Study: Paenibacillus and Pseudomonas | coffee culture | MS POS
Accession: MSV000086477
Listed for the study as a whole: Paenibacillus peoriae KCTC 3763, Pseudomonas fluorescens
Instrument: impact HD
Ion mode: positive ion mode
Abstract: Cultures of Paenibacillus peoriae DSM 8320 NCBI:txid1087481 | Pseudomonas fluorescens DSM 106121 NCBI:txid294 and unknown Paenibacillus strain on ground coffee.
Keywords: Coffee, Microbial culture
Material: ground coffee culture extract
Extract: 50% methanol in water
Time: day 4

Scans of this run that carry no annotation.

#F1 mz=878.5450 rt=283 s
1. (878.5438, 100%)
2. (876.5052, 11%)
3. (875.5097, 1%)
4. (875.4575, 1%)
5. (747.4524, 1%)
6. (733.4730, 1%)
7. (732.4797, 3%)
8. (731.4736, 8%)
9. (591.3718, 1%)
10. (473.2708, 1%)
11. (438.2847, 2%)
12. (321.1487, 1%)
13. (320.1464, 2%)
14. (312.2230, 1%)
15. (311.2135, 1%)
16. (261.1432, 1%)
17. (229.1323, 1%)
18. (195.0545, 2%)

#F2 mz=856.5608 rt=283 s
1. (854.5079, 4%)
2. (538.4024, 4%)
3. (537.3977, 21%)
4. (433.2362, 7%)
5. (425.3145, 16%)
6. (424.3090, 75%)
7. (403.1830, 5%)
8. (396.3174, 4%)
9. (321.1502, 8%)
10. (320.1457, 45%)
11. (319.1615, 4%)
12. (312.2209, 16%)
13. (311.2161, 100%)
14. (302.1345, 5%)
15. (227.1509, 7%)
16. (198.1223, 5%)
17. (155.0471, 7%)
18. (86.0489, 20%)

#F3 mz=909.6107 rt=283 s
1. (666.4283, 22%)
2. (665.4265, 75%)
3. (594.3847, 35%)
4. (591.3675, 24%)
5. (577.3781, 33%)
6. (576.3750, 100%)
7. (495.3121, 47%)
8. (492.2837, 28%)
9. (491.2830, 36%)
10. (478.3066, 22%)
11. (477.2998, 90%)
12. (394.2594, 66%)
13. (366.2593, 18%)
14. (320.1457, 20%)
15. (309.1649, 27%)
16. (295.1835, 84%)
17. (196.0686, 20%)
18. (182.0872, 54%)

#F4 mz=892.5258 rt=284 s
1. (892.5258, 100%)
2. (747.4607, 1%)
3. (746.4559, 3%)
4. (745.4509, 6%)
5. (477.2998, 1%)
6. (461.3053, 1%)
7. (439.2932, 1%)
8. (438.2877, 1%)
9. (325.1973, 1%)
10. (321.1487, 1%)
11. (320.1445, 1%)

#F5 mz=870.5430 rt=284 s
1. (552.3813, 8%)
2. (551.3787, 24%)
3. (440.2955, 3%)
4. (439.2926, 26%)
5. (438.2889, 100%)
6. (433.2374, 9%)
7. (410.2912, 6%)
8. (326.2002, 14%)
9. (325.1970, 86%)
10. (321.1477, 15%)
11. (320.1451, 91%)
12. (319.1608, 15%)
13. (297.1997, 9%)
14. (155.0469, 12%)
15. (86.0480, 19%)

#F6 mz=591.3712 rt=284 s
1. (591.3718, 100%)
2. (480.2892, 3%)
3. (479.2847, 12%)
4. (478.2830, 54%)
5. (477.3028, 3%)
6. (460.2714, 3%)
7. (433.2798, 2%)
8. (432.2750, 7%)
9. (380.2403, 2%)
10. (366.1968, 3%)
11. (365.1925, 16%)
12. (320.2419, 2%)
13. (319.1832, 2%)
14. (316.2077, 2%)
15. (313.2614, 2%)
16. (292.2056, 5%)
17. (252.0958, 2%)
18. (195.0593, 6%)

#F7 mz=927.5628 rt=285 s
1. (927.5614, 100%)
2. (925.5088, 11%)
3. (924.4612, 3%)
4. (814.4782, 4%)
5. (665.4210, 3%)
6. (594.3812, 3%)
7. (576.3736, 5%)
8. (551.3787, 4%)
9. (495.3101, 3%)
10. (438.2896, 13%)
11. (377.1697, 19%)
12. (325.1978, 8%)
13. (320.1462, 4%)
14. (309.1634, 3%)
15. (295.1850, 3%)
16. (267.1854, 6%)
17. (155.0475, 3%)
18. (86.0482, 4%)

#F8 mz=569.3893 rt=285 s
1. (567.3051, 6%)
2. (567.2769, 6%)
3. (567.2077, 5%)
4. (566.2704, 5%)
5. (326.2013, 8%)
6. (325.1970, 29%)
7. (320.2396, 5%)
8. (313.2607, 20%)
9. (297.2034, 13%)
10. (246.1658, 7%)
11. (245.1643, 41%)
12. (199.1541, 13%)
13. (195.0573, 22%)
14. (184.1052, 11%)
15. (132.0636, 9%)
16. (95.9990, 5%)
17. (87.0508, 6%)
18. (86.0484, 100%)

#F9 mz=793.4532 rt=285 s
1. (793.4535, 100%)
2. (791.4742, 5%)
3. (791.3912, 4%)
4. (647.3843, 5%)
5. (646.3808, 16%)
6. (477.3027, 3%)
7. (455.2413, 4%)
8. (454.7368, 7%)
9. (381.1996, 3%)
10. (378.2269, 3%)
11. (360.2133, 3%)
12. (338.2622, 3%)
13. (337.2594, 9%)
14. (334.2196, 3%)
15. (320.2397, 4%)
16. (320.1434, 5%)
17. (195.0563, 3%)
18. (163.0070, 3%)

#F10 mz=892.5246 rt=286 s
1. (892.5245, 100%)
2. (747.4592, 1%)
3. (746.4551, 3%)
4. (745.4520, 8%)
5. (439.2921, 1%)
6. (438.2880, 1%)
7. (325.1971, 1%)
8. (321.1494, 1%)
9. (320.1450, 1%)

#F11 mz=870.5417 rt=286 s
1. (552.3812, 6%)
2. (551.3783, 22%)
3. (440.2948, 4%)
4. (439.2922, 22%)
5. (438.2889, 97%)
6. (433.2361, 9%)
7. (410.2916, 5%)
8. (326.2004, 15%)
9. (325.1971, 83%)
10. (321.1478, 16%)
11. (320.1449, 100%)
12. (297.1993, 10%)
13. (223.0822, 3%)
14. (155.0470, 12%)
15. (86.0481, 22%)

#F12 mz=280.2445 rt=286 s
1. (245.2041, 14%)
2. (147.0804, 25%)
3. (133.0629, 39%)
4. (123.0768, 26%)
5. (121.0602, 15%)
6. (119.0432, 32%)
7. (109.0583, 46%)
8. (107.0421, 29%)
9. (105.0260, 28%)
10. (100.0308, 21%)
11. (97.0546, 15%)
12. (97.0186, 16%)
13. (95.0392, 100%)
14. (93.0223, 27%)
15. (91.0066, 29%)
16. (83.0371, 32%)
17. (81.0198, 65%)
18. (79.0046, 17%)

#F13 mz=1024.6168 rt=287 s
1. (1024.6174, 100%)
2. (1022.5779, 1%)
3. (1021.6040, 1%)
4. (912.5413, 1%)
5. (911.5328, 2%)
6. (893.5212, 1%)
7. (760.4487, 1%)
8. (759.4539, 1%)
9. (670.4104, 1%)
10. (665.4270, 1%)
11. (576.3822, 1%)
12. (571.3337, 1%)
13. (542.3209, 1%)
14. (520.3329, 1%)
15. (488.2903, 1%)
16. (487.2858, 1%)
17. (477.3008, 1%)
18. (184.0442, 1%)

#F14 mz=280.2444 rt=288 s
1. (161.1000, 24%)
2. (147.0808, 24%)
3. (133.0625, 25%)
4. (123.0778, 23%)
5. (121.0594, 25%)
6. (119.0449, 34%)
7. (109.0582, 73%)
8. (107.0419, 24%)
9. (105.0260, 38%)
10. (97.0561, 20%)
11. (97.0194, 27%)
12. (95.0395, 100%)
13. (93.0226, 31%)
14. (91.0068, 26%)
15. (83.0359, 35%)
16. (81.0203, 80%)
17. (79.0039, 21%)
18. (67.0005, 16%)

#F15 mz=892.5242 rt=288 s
1. (892.5250, 100%)
2. (747.4556, 1%)
3. (746.4548, 2%)
4. (745.4507, 7%)
5. (574.3983, 1%)
6. (465.3416, 1%)
7. (462.3081, 1%)
8. (461.3057, 4%)
9. (439.2927, 1%)
10. (433.2364, 1%)
11. (352.2454, 1%)
12. (348.2151, 3%)
13. (325.1958, 1%)
14. (321.1478, 2%)
15. (320.1459, 6%)
16. (319.1628, 1%)
17. (235.1198, 3%)
18. (155.0471, 1%)

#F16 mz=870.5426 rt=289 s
1. (552.3828, 6%)
2. (551.3782, 22%)
3. (440.2947, 4%)
4. (439.2907, 24%)
5. (438.2889, 98%)
6. (434.2404, 3%)
7. (433.2362, 10%)
8. (410.2912, 4%)
9. (326.2009, 17%)
10. (325.1974, 91%)
11. (321.1484, 19%)
12. (320.1447, 100%)
13. (319.1600, 7%)
14. (297.1991, 12%)
15. (223.0833, 3%)
16. (155.0470, 16%)
17. (86.0480, 21%)

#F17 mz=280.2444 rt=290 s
1. (184.0430, 41%)
2. (147.0808, 37%)
3. (135.0797, 21%)
4. (133.0623, 49%)
5. (123.0768, 27%)
6. (121.0602, 22%)
7. (119.0437, 33%)
8. (109.0579, 61%)
9. (107.0414, 28%)
10. (105.0261, 26%)
11. (104.0629, 20%)
12. (100.0319, 18%)
13. (95.0391, 100%)
14. (93.0226, 36%)
15. (91.0077, 29%)
16. (83.0369, 31%)
17. (81.0205, 95%)
18. (79.0045, 21%)

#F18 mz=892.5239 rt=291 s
1. (892.5235, 100%)
2. (746.4528, 2%)
3. (745.4495, 6%)
4. (574.3975, 1%)
5. (542.3183, 2%)
6. (520.3364, 1%)
7. (464.3096, 1%)
8. (462.2980, 2%)
9. (461.3064, 4%)
10. (433.2391, 1%)
11. (351.2166, 1%)
12. (349.2020, 1%)
13. (348.2133, 4%)
14. (321.1472, 2%)
15. (320.1443, 9%)
16. (235.1195, 4%)
17. (155.0486, 1%)
18. (104.0614, 1%)

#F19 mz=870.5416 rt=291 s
1. (552.3828, 7%)
2. (551.3793, 21%)
3. (542.3188, 4%)
4. (483.2472, 3%)
5. (440.2945, 3%)
6. (439.2910, 24%)
7. (438.2882, 94%)
8. (433.2370, 11%)
9. (410.2927, 4%)
10. (326.1997, 15%)
11. (325.1967, 79%)
12. (321.1482, 19%)
13. (320.1447, 100%)
14. (297.1983, 9%)
15. (223.0795, 4%)
16. (155.0470, 13%)
17. (86.0480, 22%)
18. (70.0119, 3%)

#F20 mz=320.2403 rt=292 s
1. (320.2400, 100%)
2. (318.2220, 3%)
3. (302.2282, 1%)
4. (277.0768, 1%)
5. (273.1157, 1%)
6. (249.0997, 1%)
7. (248.0851, 1%)
8. (209.1390, 18%)
9. (206.0886, 1%)
10. (194.1074, 1%)
11. (170.0794, 1%)
12. (121.0239, 1%)
13. (104.9501, 1%)

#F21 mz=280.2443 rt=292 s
1. (245.2023, 14%)
2. (161.0983, 15%)
3. (147.0804, 23%)
4. (133.0622, 33%)
5. (123.0763, 27%)
6. (121.0601, 18%)
7. (119.0446, 23%)
8. (109.0582, 50%)
9. (107.0425, 20%)
10. (105.0254, 31%)
11. (97.0554, 16%)
12. (95.0393, 100%)
13. (93.0228, 25%)
14. (91.0073, 22%)
15. (83.0366, 25%)
16. (81.0199, 71%)
17. (79.0045, 17%)
18. (67.0003, 19%)

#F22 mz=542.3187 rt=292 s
1. (542.3164, 13%)
2. (485.2477, 5%)
3. (484.2453, 26%)
4. (483.2426, 100%)
5. (338.2639, 3%)
6. (337.2589, 16%)
7. (320.2404, 9%)
8. (195.0595, 4%)
9. (146.9458, 23%)
10. (104.0630, 26%)
11. (86.0478, 6%)

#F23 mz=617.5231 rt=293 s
1. (321.2439, 20%)
2. (320.2404, 100%)
3. (318.2247, 9%)

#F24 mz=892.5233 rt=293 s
1. (892.5248, 100%)
2. (746.4537, 4%)
3. (745.4505, 9%)
4. (647.4172, 3%)
5. (595.2863, 4%)
6. (576.3748, 6%)
7. (477.3031, 11%)
8. (464.3084, 4%)
9. (462.3075, 3%)
10. (461.3027, 6%)
11. (351.2122, 4%)
12. (349.2094, 3%)
13. (348.2150, 8%)
14. (320.2413, 3%)
15. (320.1451, 17%)
16. (295.1825, 9%)
17. (235.1214, 9%)
18. (182.0864, 7%)

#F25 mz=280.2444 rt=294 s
1. (147.0808, 26%)
2. (133.0629, 41%)
3. (123.0753, 13%)
4. (121.0597, 21%)
5. (119.0449, 35%)
6. (109.0578, 50%)
7. (107.0416, 22%)
8. (105.0255, 22%)
9. (100.0304, 15%)
10. (97.0549, 13%)
11. (95.0391, 100%)
12. (93.0234, 32%)
13. (91.0075, 21%)
14. (83.0363, 24%)
15. (81.0203, 53%)
16. (79.0037, 14%)
17. (69.0165, 16%)
18. (67.0010, 17%)

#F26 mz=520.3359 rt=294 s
1. (520.3361, 13%)
2. (502.3264, 3%)
3. (459.2433, 4%)
4. (313.2562, 5%)
5. (258.0897, 3%)
6. (185.0464, 7%)
7. (184.0430, 100%)
8. (146.9454, 7%)
9. (124.9602, 7%)
10. (104.0625, 19%)
11. (86.0479, 5%)

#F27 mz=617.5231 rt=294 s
1. (540.0042, 4%)
2. (321.2438, 19%)
3. (320.2402, 100%)
4. (319.2276, 12%)
5. (318.2247, 50%)

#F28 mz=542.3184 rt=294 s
1. (542.3199, 18%)
2. (485.2498, 5%)
3. (484.2490, 30%)
4. (483.2430, 100%)
5. (439.2146, 4%)
6. (338.2611, 5%)
7. (337.2590, 19%)
8. (321.2433, 4%)
9. (320.2431, 20%)
10. (318.2237, 4%)
11. (195.0586, 8%)
12. (146.9460, 31%)
13. (104.0632, 39%)
14. (95.0381, 3%)
15. (86.0473, 6%)

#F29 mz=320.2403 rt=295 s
1. (320.2401, 100%)
2. (318.2251, 82%)
3. (209.1384, 17%)
4. (104.9509, 3%)

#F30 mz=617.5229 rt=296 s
1. (321.2429, 9%)
2. (320.2402, 49%)
3. (319.2281, 30%)
4. (318.2245, 100%)
